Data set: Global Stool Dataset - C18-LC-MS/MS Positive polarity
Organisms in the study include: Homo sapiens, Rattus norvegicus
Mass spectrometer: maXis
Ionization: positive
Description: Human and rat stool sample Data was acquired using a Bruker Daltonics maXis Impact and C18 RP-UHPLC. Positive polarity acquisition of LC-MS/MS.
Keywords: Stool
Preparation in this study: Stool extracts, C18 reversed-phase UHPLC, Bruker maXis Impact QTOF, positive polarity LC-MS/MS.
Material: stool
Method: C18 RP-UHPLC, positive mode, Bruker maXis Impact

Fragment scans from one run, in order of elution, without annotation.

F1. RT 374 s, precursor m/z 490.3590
430.337[1.000]  273.225[0.458]  490.358[0.442]  412.326[0.293]  383.299[0.292]  431.339[0.262]  161.134[0.220]  255.213[0.175]  472.348[0.142]  413.328[0.124]  274.228[0.109]  384.303[0.088]  121.066[0.072]  165.093[0.064]

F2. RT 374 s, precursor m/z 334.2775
242.214[1.000]  334.279[0.881]  301.158[0.248]  96.081[0.137]  145.103[0.119]  91.056[0.112]  124.080[0.111]  242.142[0.101]  244.224[0.100]  273.165[0.089]  150.094[0.083]  159.121[0.080]  143.085[0.078]  131.090[0.077]

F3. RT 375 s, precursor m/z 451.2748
451.274[1.000]  449.313[0.899]  448.311[0.705]  141.067[0.379]  253.196[0.217]  289.158[0.217]  123.045[0.186]  213.165[0.157]  166.089[0.149]  293.224[0.149]  147.117[0.140]  229.137[0.139]  187.116[0.135]  159.118[0.133]

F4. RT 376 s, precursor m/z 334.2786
242.215[1.000]  334.278[0.896]  301.157[0.399]  91.055[0.277]  207.114[0.258]  166.086[0.240]  273.165[0.192]  180.102[0.144]  145.102[0.133]  162.093[0.128]  133.104[0.122]  147.121[0.113]  129.071[0.110]  105.073[0.107]

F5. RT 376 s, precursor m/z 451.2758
451.274[1.000]  448.308[0.931]  449.314[0.827]  141.069[0.568]  144.080[0.441]  289.158[0.389]  349.238[0.377]  355.267[0.359]  166.088[0.301]  391.249[0.296]  126.091[0.261]  229.137[0.247]  111.090[0.223]  449.256[0.214]

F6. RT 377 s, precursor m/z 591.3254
343.169[1.000]  344.174[0.364]  465.231[0.328]  464.225[0.295]  466.237[0.243]  591.325[0.203]  421.240[0.177]  467.244[0.151]  348.211[0.137]  180.105[0.112]  392.198[0.111]  301.156[0.101]  589.306[0.087]  422.246[0.082]

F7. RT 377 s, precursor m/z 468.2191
468.218[1.000]  408.197[0.803]  343.132[0.298]  409.202[0.219]  287.141[0.218]  299.141[0.173]  271.112[0.171]  272.120[0.163]  395.188[0.155]  288.149[0.141]  331.134[0.128]  240.128[0.110]  273.127[0.110]  334.278[0.105]

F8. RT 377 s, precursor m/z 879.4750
879.477[1.000]  631.321[0.665]  877.461[0.450]  629.305[0.376]  632.322[0.337]  630.308[0.222]  469.220[0.196]  468.219[0.162]  465.231[0.115]  289.159[0.102]  508.254[0.097]  591.321[0.093]  303.179[0.092]  756.400[0.089]

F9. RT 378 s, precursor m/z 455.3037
455.302[1.000]  289.157[0.569]  123.045[0.387]  149.098[0.302]  401.308[0.296]  145.106[0.272]  124.076[0.220]  229.136[0.203]  147.115[0.201]  180.104[0.199]  395.282[0.194]  183.116[0.192]  330.186[0.179]  131.091[0.174]

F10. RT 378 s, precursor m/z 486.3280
486.325[1.000]  430.336[0.596]  359.164[0.409]  468.317[0.401]  469.318[0.357]  273.224[0.325]  360.169[0.244]  180.105[0.219]  412.325[0.206]  135.118[0.185]  343.166[0.182]  141.068[0.181]  355.268[0.181]  383.298[0.179]

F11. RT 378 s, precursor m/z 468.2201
408.197[1.000]  468.219[0.989]  287.142[0.745]  299.145[0.445]  343.134[0.421]  288.149[0.375]  409.203[0.321]  271.111[0.310]  272.123[0.298]  390.186[0.241]  331.135[0.240]  273.122[0.231]  227.122[0.189]  395.188[0.187]

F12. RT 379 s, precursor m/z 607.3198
166.089[1.000]  180.105[0.760]  301.158[0.423]  480.217[0.290]  303.174[0.283]  291.176[0.271]  148.079[0.271]  299.142[0.270]  587.294[0.239]  452.226[0.196]  359.167[0.195]  289.160[0.163]  273.164[0.162]  287.143[0.161]

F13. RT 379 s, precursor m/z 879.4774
879.477[1.000]  631.320[0.797]  632.325[0.482]  877.464[0.215]  468.221[0.170]  629.305[0.161]  630.308[0.144]  633.327[0.113]  219.141[0.101]  507.239[0.099]  465.231[0.080]  755.396[0.077]  289.159[0.071]  591.333[0.067]

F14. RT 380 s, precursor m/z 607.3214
166.089[1.000]  180.105[0.566]  148.078[0.315]  291.175[0.210]  303.174[0.188]  301.159[0.161]  287.143[0.139]  305.153[0.126]  273.166[0.118]  303.138[0.078]  167.093[0.075]  299.143[0.072]  357.148[0.071]  482.234[0.070]

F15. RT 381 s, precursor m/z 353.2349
334.280[1.000]  335.282[0.392]  166.087[0.297]  110.065[0.258]  133.103[0.224]  143.087[0.207]  148.079[0.192]  105.072[0.188]  162.100[0.188]  276.167[0.188]  126.096[0.183]  344.182[0.177]  123.084[0.162]  173.097[0.160]

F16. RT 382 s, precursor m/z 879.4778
879.478[1.000]  631.321[0.937]  632.327[0.517]  633.326[0.117]  629.309[0.089]  508.253[0.080]  877.452[0.065]  630.314[0.060]  507.242[0.055]  755.395[0.055]  589.307[0.051]  756.398[0.049]  344.180[0.047]  506.237[0.047]

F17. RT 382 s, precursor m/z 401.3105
399.351[1.000]  398.347[0.467]  159.118[0.130]  183.119[0.121]  209.140[0.103]  131.086[0.099]  133.105[0.099]  299.147[0.094]  381.216[0.092]  252.188[0.089]  162.116[0.088]  197.134[0.084]  200.134[0.083]  367.237[0.082]

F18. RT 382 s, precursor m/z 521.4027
485.381[1.000]  503.391[0.931]  521.403[0.870]  486.382[0.305]  447.299[0.282]  339.274[0.276]  147.115[0.242]  504.392[0.242]  171.079[0.198]  166.087[0.194]  519.319[0.192]  398.209[0.189]  129.103[0.183]  177.115[0.177]

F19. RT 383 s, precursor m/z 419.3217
251.182[1.000]  197.136[0.809]  159.119[0.801]  145.104[0.746]  169.103[0.543]  283.211[0.529]  237.165[0.515]  143.087[0.471]  131.087[0.468]  365.289[0.466]  183.120[0.457]  265.199[0.455]  135.120[0.446]  157.103[0.444]

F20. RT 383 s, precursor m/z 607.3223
166.089[1.000]  148.078[0.328]  291.175[0.288]  273.164[0.160]  180.105[0.135]  167.092[0.106]  292.179[0.067]  357.149[0.067]  482.235[0.056]  303.175[0.049]  149.083[0.031]  274.166[0.029]  287.143[0.025]  305.154[0.025]

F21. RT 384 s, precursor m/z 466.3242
412.291[1.000]  337.258[0.890]  319.246[0.416]  227.146[0.293]  209.136[0.290]  213.167[0.270]  413.294[0.238]  338.261[0.230]  199.151[0.212]  158.083[0.176]  211.151[0.152]  159.119[0.150]  227.182[0.145]  320.249[0.125]

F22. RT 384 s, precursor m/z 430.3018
412.286[1.000]  209.134[0.684]  183.117[0.499]  218.086[0.398]  158.079[0.372]  227.143[0.364]  166.089[0.342]  337.258[0.336]  199.150[0.332]  414.340[0.316]  185.135[0.296]  171.120[0.292]  95.088[0.282]  159.120[0.270]

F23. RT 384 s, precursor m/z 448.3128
412.290[1.000]  337.257[0.958]  319.247[0.873]  227.148[0.794]  211.150[0.700]  159.119[0.633]  213.166[0.611]  124.077[0.530]  181.106[0.477]  180.104[0.472]  171.121[0.468]  239.184[0.461]  121.104[0.429]  209.140[0.429]

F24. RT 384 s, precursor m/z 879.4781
879.477[1.000]  631.322[0.805]  632.325[0.304]  633.329[0.080]  412.290[0.068]  488.304[0.051]  755.395[0.051]  507.244[0.048]  413.295[0.047]  430.302[0.043]  508.250[0.042]  167.091[0.036]  415.215[0.036]  417.229[0.033]

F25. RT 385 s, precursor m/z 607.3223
166.089[1.000]  148.078[0.352]  291.174[0.276]  273.164[0.168]  180.105[0.151]  167.092[0.108]  482.237[0.062]  303.176[0.059]  292.177[0.054]  274.167[0.052]  357.149[0.049]  149.082[0.040]  301.159[0.035]  305.154[0.031]

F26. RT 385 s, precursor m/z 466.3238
412.290[1.000]  337.257[0.769]  319.246[0.387]  227.146[0.311]  209.135[0.305]  413.294[0.296]  213.167[0.290]  199.151[0.235]  158.083[0.225]  338.261[0.212]  159.119[0.161]  211.151[0.128]  227.183[0.122]  185.136[0.116]

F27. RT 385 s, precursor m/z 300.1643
169.067[1.000]  141.072[0.837]  215.073[0.387]  197.062[0.282]  243.152[0.271]  131.051[0.232]  187.078[0.206]  142.075[0.163]  123.045[0.156]  170.072[0.128]  112.077[0.098]  149.061[0.091]  164.108[0.090]  138.094[0.080]

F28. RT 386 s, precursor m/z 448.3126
414.307[1.000]  201.169[0.969]  339.273[0.923]  215.183[0.795]  158.083[0.673]  145.102[0.596]  131.083[0.585]  159.120[0.574]  161.136[0.559]  173.137[0.552]  211.150[0.534]  337.256[0.494]  412.291[0.472]  107.087[0.470]

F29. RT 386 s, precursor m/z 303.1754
148.078[1.000]  243.153[0.893]  166.089[0.448]  303.175[0.291]  149.082[0.178]  244.155[0.172]  215.122[0.159]  106.068[0.153]  230.145[0.132]  123.046[0.131]  142.075[0.128]  180.106[0.125]  228.129[0.125]  229.136[0.121]

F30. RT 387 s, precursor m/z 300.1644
169.068[1.000]  141.072[0.654]  243.153[0.581]  215.074[0.400]  197.063[0.318]  187.078[0.189]  170.071[0.186]  138.092[0.150]  215.122[0.134]  131.050[0.119]  149.063[0.113]  166.088[0.113]  112.077[0.103]  123.046[0.093]

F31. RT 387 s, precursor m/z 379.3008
361.289[1.000]  344.263[0.961]  147.082[0.553]  161.100[0.542]  175.078[0.444]  345.267[0.432]  175.115[0.419]  129.071[0.414]  255.179[0.401]  273.189[0.393]  245.195[0.383]  163.078[0.382]  362.293[0.356]  191.108[0.346]

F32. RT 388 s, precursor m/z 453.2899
453.289[1.000]  351.254[0.152]  393.267[0.127]  375.254[0.112]  339.273[0.094]  145.103[0.079]  159.118[0.076]  161.135[0.073]  163.114[0.073]  321.262[0.066]  131.089[0.058]  215.183[0.057]  135.118[0.053]  352.266[0.052]

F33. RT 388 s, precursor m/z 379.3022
344.264[1.000]  361.291[0.896]  245.193[0.671]  147.083[0.617]  163.078[0.602]  151.079[0.529]  161.099[0.456]  175.079[0.445]  273.192[0.434]  135.084[0.355]  227.182[0.341]  175.113[0.329]  362.294[0.310]  203.110[0.293]

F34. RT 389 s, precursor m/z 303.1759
243.152[1.000]  148.079[0.658]  303.175[0.223]  244.156[0.201]  166.088[0.196]  169.067[0.191]  215.121[0.144]  123.047[0.126]  230.144[0.124]  170.071[0.122]  112.076[0.114]  180.106[0.112]  149.085[0.111]  274.137[0.107]

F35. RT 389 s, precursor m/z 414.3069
230.125[1.000]  187.082[0.444]  132.014[0.324]  234.226[0.234]  135.121[0.226]  133.104[0.220]  302.143[0.190]  145.102[0.154]  102.058[0.144]  348.204[0.136]  107.088[0.134]  159.118[0.128]  185.098[0.125]  147.118[0.106]

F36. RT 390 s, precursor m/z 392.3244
357.286[1.000]  374.312[0.408]  147.120[0.323]  161.136[0.260]  247.174[0.259]  215.183[0.257]  135.119[0.239]  149.135[0.211]  133.104[0.208]  358.290[0.187]  261.190[0.181]  109.103[0.176]  175.151[0.152]  163.151[0.145]

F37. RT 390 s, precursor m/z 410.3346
357.285[1.000]  374.312[0.759]  358.289[0.280]  392.323[0.264]  375.316[0.216]  215.183[0.180]  149.136[0.162]  247.174[0.161]  147.119[0.153]  201.167[0.133]  275.206[0.128]  221.156[0.125]  135.120[0.125]  121.102[0.112]

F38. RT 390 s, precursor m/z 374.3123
147.119[1.000]  247.172[0.987]  355.267[0.909]  119.088[0.787]  159.120[0.770]  161.134[0.694]  374.310[0.679]  211.150[0.654]  145.104[0.646]  357.284[0.625]  133.104[0.596]  213.167[0.550]  107.087[0.544]  109.106[0.501]

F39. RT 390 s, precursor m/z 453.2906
453.288[1.000]  339.274[0.127]  351.257[0.122]  374.314[0.115]  357.286[0.086]  392.320[0.082]  133.104[0.079]  213.164[0.075]  161.135[0.074]  107.090[0.073]  375.256[0.069]  358.284[0.066]  215.183[0.066]  135.118[0.060]

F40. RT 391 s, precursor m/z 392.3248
357.286[1.000]  374.313[0.421]  147.120[0.321]  161.135[0.312]  247.174[0.248]  215.184[0.243]  149.135[0.236]  135.119[0.223]  133.103[0.204]  201.168[0.201]  358.289[0.185]  109.103[0.178]  261.190[0.165]  175.151[0.164]

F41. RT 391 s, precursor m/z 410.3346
357.285[1.000]  374.312[0.784]  392.321[0.315]  358.288[0.276]  247.175[0.219]  147.118[0.193]  375.316[0.190]  261.190[0.164]  215.183[0.140]  161.135[0.129]  275.205[0.124]  221.157[0.116]  149.136[0.113]  175.152[0.113]

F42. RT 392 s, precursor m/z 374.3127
374.310[1.000]  355.273[0.791]  133.102[0.786]  147.119[0.777]  356.269[0.683]  247.174[0.642]  161.133[0.557]  159.121[0.529]  128.066[0.505]  213.166[0.505]  107.089[0.501]  357.283[0.495]  135.118[0.458]  199.153[0.445]

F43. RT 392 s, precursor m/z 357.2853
147.120[1.000]  133.102[0.565]  261.190[0.518]  105.072[0.454]  131.087[0.441]  107.088[0.429]  95.088[0.354]  357.282[0.354]  215.180[0.332]  201.167[0.316]  135.085[0.314]  119.088[0.294]  173.136[0.288]  301.159[0.282]

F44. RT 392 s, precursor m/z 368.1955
132.013[1.000]  308.173[0.620]  322.190[0.386]  262.167[0.312]  133.104[0.206]  145.102[0.202]  368.196[0.193]  353.255[0.191]  119.090[0.177]  116.072[0.174]  131.018[0.158]  146.028[0.149]  192.040[0.146]  187.153[0.133]

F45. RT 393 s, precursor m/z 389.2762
357.286[1.000]  374.312[0.448]  353.254[0.395]  147.120[0.370]  335.243[0.349]  133.104[0.347]  135.119[0.316]  161.135[0.310]  247.173[0.289]  215.183[0.260]  149.135[0.232]  145.104[0.231]  211.152[0.213]  109.103[0.206]

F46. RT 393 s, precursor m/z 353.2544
145.104[1.000]  143.088[0.982]  185.136[0.965]  271.175[0.847]  235.152[0.839]  209.136[0.813]  245.158[0.785]  157.104[0.699]  183.121[0.628]  317.232[0.614]  225.168[0.526]  297.192[0.481]  353.254[0.477]  283.175[0.476]

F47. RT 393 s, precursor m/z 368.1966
132.014[1.000]  308.173[0.526]  322.190[0.348]  262.168[0.336]  323.191[0.327]  353.254[0.270]  368.196[0.204]  131.087[0.198]  187.153[0.193]  107.089[0.192]  117.071[0.172]  145.103[0.170]  116.071[0.158]  183.122[0.157]

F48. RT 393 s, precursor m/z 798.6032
392.324[1.000]  374.313[0.736]  357.285[0.346]  375.315[0.263]  393.325[0.223]  410.334[0.202]  411.335[0.097]  358.290[0.095]  339.274[0.074]  394.327[0.071]  376.321[0.061]  391.205[0.057]  401.235[0.056]  237.151[0.050]

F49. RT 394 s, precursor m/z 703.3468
578.259[1.000]  579.263[0.627]  580.276[0.592]  703.344[0.530]  453.173[0.496]  455.189[0.467]  507.248[0.428]  454.181[0.385]  520.259[0.309]  521.261[0.237]  461.244[0.208]  456.194[0.199]  463.256[0.184]  374.311[0.183]

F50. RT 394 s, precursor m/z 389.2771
357.286[1.000]  335.243[0.496]  353.254[0.478]  374.312[0.389]  247.174[0.348]  147.120[0.344]  133.104[0.338]  161.135[0.330]  149.135[0.309]  159.120[0.307]  215.183[0.302]  135.119[0.279]  145.104[0.243]  201.168[0.234]

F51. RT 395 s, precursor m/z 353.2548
235.152[1.000]  209.136[0.920]  145.104[0.905]  143.088[0.894]  157.104[0.888]  253.162[0.741]  225.169[0.678]  169.104[0.669]  199.152[0.626]  183.121[0.600]  297.190[0.542]  170.112[0.520]  245.159[0.511]  171.118[0.475]

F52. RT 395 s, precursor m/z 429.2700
429.269[1.000]  427.256[0.165]  357.286[0.131]  374.310[0.125]  392.321[0.090]  105.073[0.076]  199.154[0.068]  175.117[0.062]  162.116[0.056]  264.172[0.055]  147.119[0.052]  414.346[0.052]  180.103[0.051]  133.109[0.051]

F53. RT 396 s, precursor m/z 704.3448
704.345[1.000]  507.239[0.604]  578.251[0.598]  453.166[0.448]  455.182[0.377]  579.257[0.354]  580.268[0.317]  521.254[0.281]  463.249[0.224]  520.247[0.203]  454.173[0.199]  448.226[0.193]  508.244[0.181]  581.270[0.177]

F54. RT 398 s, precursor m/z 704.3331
704.334[1.000]  507.231[0.571]  578.241[0.445]  455.172[0.361]  453.161[0.357]  580.259[0.336]  454.167[0.336]  579.247[0.263]  448.218[0.217]  521.248[0.214]  508.233[0.210]  520.242[0.208]  463.242[0.198]  581.261[0.177]

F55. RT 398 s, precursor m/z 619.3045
299.135[1.000]  587.280[0.763]  494.222[0.690]  588.281[0.381]  495.227[0.365]  300.139[0.289]  539.998[0.196]  301.149[0.182]  477.985[0.128]  589.283[0.120]  558.006[0.097]  393.963[0.093]  208.094[0.088]  333.178[0.088]

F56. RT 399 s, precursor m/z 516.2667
162.110[1.000]  457.195[0.103]  163.112[0.101]  313.155[0.059]  355.163[0.046]  103.037[0.045]  343.159[0.044]  188.067[0.043]  201.125[0.041]  157.101[0.034]  164.115[0.033]  166.084[0.032]  473.309[0.028]  230.166[0.026]

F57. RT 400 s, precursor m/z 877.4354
877.436[1.000]  629.288[0.845]  630.290[0.287]  368.185[0.183]  753.360[0.151]  631.302[0.101]  754.369[0.078]  343.158[0.067]  632.302[0.065]  369.181[0.061]  587.274[0.056]  301.143[0.055]  591.304[0.054]  353.246[0.054]

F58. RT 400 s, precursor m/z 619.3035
299.134[1.000]  587.279[0.750]  494.222[0.458]  495.231[0.295]  539.995[0.244]  588.281[0.206]  475.987[0.159]  393.963[0.157]  301.147[0.139]  300.138[0.134]  455.981[0.125]  477.982[0.119]  558.014[0.098]  289.943[0.084]

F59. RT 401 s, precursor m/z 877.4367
877.438[1.000]  629.289[0.840]  630.291[0.382]  631.297[0.138]  753.359[0.128]  368.186[0.113]  754.371[0.079]  752.362[0.066]  680.335[0.054]  585.302[0.054]  343.159[0.049]  587.281[0.049]  632.296[0.048]  586.272[0.040]

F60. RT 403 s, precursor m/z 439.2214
141.064[1.000]  124.075[0.894]  437.298[0.831]  125.080[0.384]  110.057[0.312]  166.082[0.277]  301.151[0.257]  96.083[0.253]  123.051[0.234]  121.100[0.228]  305.151[0.222]  109.100[0.198]  126.090[0.198]  323.678[0.195]

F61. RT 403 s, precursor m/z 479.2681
286.216[1.000]  418.252[0.784]  255.093[0.763]  330.199[0.610]  123.053[0.470]  141.063[0.470]  144.079[0.449]  148.073[0.389]  256.095[0.337]  124.074[0.335]  130.065[0.325]  159.115[0.297]  135.117[0.294]  180.101[0.287]

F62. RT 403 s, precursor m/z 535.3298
141.064[1.000]  535.328[0.746]  517.318[0.709]  533.364[0.324]  415.289[0.231]  533.333[0.205]  518.323[0.123]  138.089[0.114]  457.299[0.110]  166.084[0.099]  142.066[0.093]  175.148[0.076]  519.326[0.074]  433.302[0.061]

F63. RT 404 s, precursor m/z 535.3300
141.064[1.000]  517.319[0.649]  535.330[0.563]  518.321[0.194]  415.286[0.178]  533.374[0.166]  533.337[0.141]  166.082[0.112]  142.069[0.110]  457.302[0.108]  416.292[0.097]  433.303[0.091]  458.297[0.087]  189.162[0.086]

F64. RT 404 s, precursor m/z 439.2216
124.074[1.000]  141.065[0.642]  437.298[0.560]  110.059[0.426]  125.081[0.360]  159.123[0.253]  239.110[0.245]  157.101[0.198]  133.105[0.176]  284.143[0.176]  201.163[0.174]  303.150[0.161]  331.659[0.158]  171.120[0.152]

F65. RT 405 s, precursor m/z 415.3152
230.118[1.000]  216.103[0.929]  145.100[0.854]  379.297[0.786]  253.194[0.627]  209.134[0.533]  159.116[0.522]  297.218[0.495]  294.135[0.484]  251.175[0.458]  157.100[0.435]  143.084[0.420]  272.204[0.416]  184.112[0.409]

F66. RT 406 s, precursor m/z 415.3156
230.118[1.000]  379.294[0.909]  145.098[0.694]  169.099[0.630]  253.196[0.610]  133.098[0.581]  109.100[0.574]  269.187[0.541]  157.098[0.499]  361.284[0.499]  197.133[0.488]  143.083[0.481]  170.100[0.470]  171.113[0.470]

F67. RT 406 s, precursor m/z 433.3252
141.063[1.000]  197.129[0.883]  161.133[0.745]  133.098[0.699]  169.100[0.683]  379.290[0.683]  309.117[0.553]  159.116[0.518]  157.095[0.515]  414.299[0.501]  343.159[0.496]  213.161[0.480]  339.262[0.458]  173.129[0.439]

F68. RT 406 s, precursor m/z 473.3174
473.318[1.000]  141.064[0.341]  157.103[0.203]  357.273[0.177]  165.090[0.152]  457.301[0.147]  166.089[0.141]  207.107[0.129]  223.142[0.123]  343.158[0.123]  471.304[0.121]  189.163[0.120]  160.097[0.119]  107.046[0.113]

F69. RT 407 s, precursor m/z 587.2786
299.134[1.000]  587.279[0.545]  300.139[0.283]  343.160[0.277]  301.148[0.070]  229.128[0.060]  462.195[0.046]  585.346[0.042]  585.265[0.038]  297.116[0.035]  255.146[0.035]  466.215[0.034]  173.092[0.033]  271.145[0.033]

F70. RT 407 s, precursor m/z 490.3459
430.326[1.000]  490.345[0.733]  273.218[0.574]  412.316[0.395]  255.207[0.387]  383.288[0.343]  431.330[0.254]  472.336[0.206]  165.088[0.200]  141.063[0.169]  357.274[0.156]  161.132[0.127]  121.062[0.123]  384.289[0.121]

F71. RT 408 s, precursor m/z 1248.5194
155.069[1.000]  1248.517[0.762]  217.115[0.519]  141.055[0.348]  229.150[0.279]  205.107[0.276]  199.142[0.262]  628.003[0.247]  613.287[0.219]  97.027[0.216]  171.148[0.209]  185.087[0.202]  120.078[0.198]  235.142[0.197]

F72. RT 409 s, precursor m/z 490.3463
430.327[1.000]  273.217[0.644]  490.348[0.541]  255.207[0.526]  412.314[0.454]  431.330[0.359]  383.290[0.329]  472.330[0.296]  357.269[0.295]  141.067[0.236]  159.114[0.228]  121.063[0.217]  135.115[0.210]  165.090[0.172]

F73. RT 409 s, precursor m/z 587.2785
299.135[1.000]  587.279[0.761]  343.161[0.471]  300.138[0.342]  301.145[0.131]  297.121[0.118]  162.112[0.103]  180.101[0.096]  465.212[0.091]  585.261[0.088]  166.083[0.069]  348.199[0.064]  467.229[0.062]  569.266[0.061]

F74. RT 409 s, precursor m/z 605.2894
289.151[1.000]  166.085[0.827]  148.073[0.318]  271.140[0.279]  273.120[0.233]  273.159[0.181]  290.154[0.162]  291.165[0.143]  149.078[0.105]  229.132[0.102]  468.207[0.101]  315.129[0.098]  119.085[0.089]  299.135[0.089]

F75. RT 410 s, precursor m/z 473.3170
473.316[1.000]  141.065[0.431]  159.110[0.366]  173.132[0.366]  166.089[0.358]  131.083[0.312]  151.110[0.279]  343.056[0.251]  383.246[0.233]  277.159[0.231]  471.306[0.229]  189.086[0.227]  271.137[0.221]  160.095[0.215]

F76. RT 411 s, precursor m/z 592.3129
343.161[1.000]  344.164[0.284]  466.223[0.160]  467.234[0.144]  300.138[0.094]  180.098[0.079]  511.197[0.076]  301.146[0.076]  590.284[0.073]  166.085[0.065]  589.286[0.064]  592.311[0.052]  303.163[0.051]  529.201[0.051]

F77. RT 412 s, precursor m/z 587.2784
299.135[1.000]  587.279[0.554]  300.140[0.221]  343.160[0.116]  301.146[0.049]  464.209[0.041]  406.208[0.034]  281.121[0.033]  465.221[0.032]  255.147[0.029]  346.185[0.028]  421.227[0.027]  392.192[0.025]  527.251[0.024]

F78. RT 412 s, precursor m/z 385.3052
171.117[1.000]  145.099[0.952]  159.115[0.735]  107.085[0.678]  385.304[0.654]  105.068[0.577]  135.116[0.553]  143.085[0.524]  173.131[0.500]  119.085[0.421]  161.129[0.421]  157.103[0.416]  147.116[0.409]  253.190[0.409]

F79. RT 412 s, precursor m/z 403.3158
385.305[1.000]  401.223[0.364]  145.100[0.347]  253.192[0.308]  147.115[0.296]  173.130[0.272]  255.208[0.271]  227.178[0.259]  185.130[0.258]  367.294[0.250]  213.162[0.247]  159.116[0.246]  199.145[0.225]  121.100[0.218]

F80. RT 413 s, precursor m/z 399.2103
280.223[1.000]  381.196[0.818]  399.210[0.805]  281.228[0.726]  383.209[0.398]  183.116[0.349]  385.306[0.347]  147.113[0.335]  161.133[0.304]  220.226[0.278]  254.161[0.264]  213.164[0.243]  135.112[0.237]  145.099[0.225]

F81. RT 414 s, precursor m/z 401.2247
401.224[1.000]  385.303[0.552]  145.100[0.550]  253.193[0.391]  159.115[0.352]  399.209[0.304]  199.149[0.273]  213.160[0.271]  173.131[0.222]  135.114[0.218]  171.114[0.198]  227.180[0.190]  386.311[0.188]  367.298[0.185]

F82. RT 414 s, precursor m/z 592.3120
343.161[1.000]  344.164[0.224]  299.135[0.126]  592.316[0.122]  303.166[0.118]  301.150[0.096]  300.133[0.082]  466.227[0.077]  166.082[0.076]  589.282[0.076]  136.074[0.065]  413.228[0.062]  511.195[0.060]  271.201[0.057]

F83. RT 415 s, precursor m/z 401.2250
401.224[1.000]  385.307[0.614]  399.209[0.582]  185.131[0.537]  253.192[0.494]  145.098[0.442]  381.199[0.401]  159.115[0.366]  213.161[0.366]  173.129[0.355]  199.147[0.345]  227.177[0.338]  239.179[0.337]  255.208[0.302]

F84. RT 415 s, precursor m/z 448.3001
309.255[1.000]  145.098[0.730]  355.258[0.490]  213.160[0.317]  105.068[0.286]  119.084[0.286]  201.158[0.274]  199.145[0.268]  310.258[0.260]  161.129[0.234]  107.082[0.229]  159.116[0.208]  215.178[0.207]  175.145[0.206]

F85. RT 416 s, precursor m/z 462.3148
462.317[1.000]  130.083[0.768]  145.102[0.761]  309.253[0.727]  166.085[0.526]  355.259[0.495]  411.259[0.490]  141.065[0.466]  211.147[0.430]  444.302[0.425]  337.252[0.423]  161.129[0.403]  159.114[0.401]  460.332[0.391]

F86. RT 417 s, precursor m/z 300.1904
141.065[1.000]  169.063[0.199]  96.067[0.122]  95.059[0.104]  142.069[0.098]  215.068[0.070]  159.117[0.067]  187.075[0.065]  163.147[0.057]  197.059[0.056]  117.069[0.054]  131.084[0.051]  119.087[0.048]  234.138[0.046]

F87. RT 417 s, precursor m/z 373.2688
355.258[1.000]  159.114[0.713]  135.114[0.624]  119.084[0.590]  121.098[0.482]  173.127[0.450]  133.101[0.376]  131.084[0.357]  171.117[0.348]  185.129[0.312]  199.143[0.308]  213.162[0.302]  187.147[0.276]  261.178[0.265]

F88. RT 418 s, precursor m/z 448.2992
446.356[1.000]  309.253[0.627]  145.098[0.370]  355.258[0.259]  227.175[0.238]  253.189[0.214]  199.145[0.190]  107.088[0.184]  337.247[0.180]  429.298[0.169]  395.288[0.163]  229.150[0.156]  131.083[0.145]  209.152[0.134]

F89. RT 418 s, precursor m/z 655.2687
655.267[1.000]  301.151[0.302]  185.127[0.204]  335.175[0.174]  239.108[0.170]  238.105[0.160]  180.098[0.142]  359.185[0.129]  147.080[0.126]  287.103[0.124]  452.210[0.119]  129.067[0.114]  164.065[0.106]  303.136[0.106]

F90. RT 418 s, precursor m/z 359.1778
359.178[1.000]  147.114[0.517]  119.083[0.489]  121.099[0.468]  105.069[0.445]  129.069[0.429]  145.099[0.422]  149.130[0.393]  117.069[0.377]  169.101[0.364]  143.083[0.363]  187.144[0.363]  357.276[0.345]  261.179[0.337]

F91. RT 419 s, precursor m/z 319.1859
165.089[1.000]  203.104[0.344]  149.094[0.188]  189.087[0.176]  166.092[0.145]  177.089[0.116]  283.163[0.115]  137.093[0.111]  175.108[0.109]  204.109[0.081]  205.119[0.078]  188.080[0.068]  176.082[0.068]  217.121[0.066]
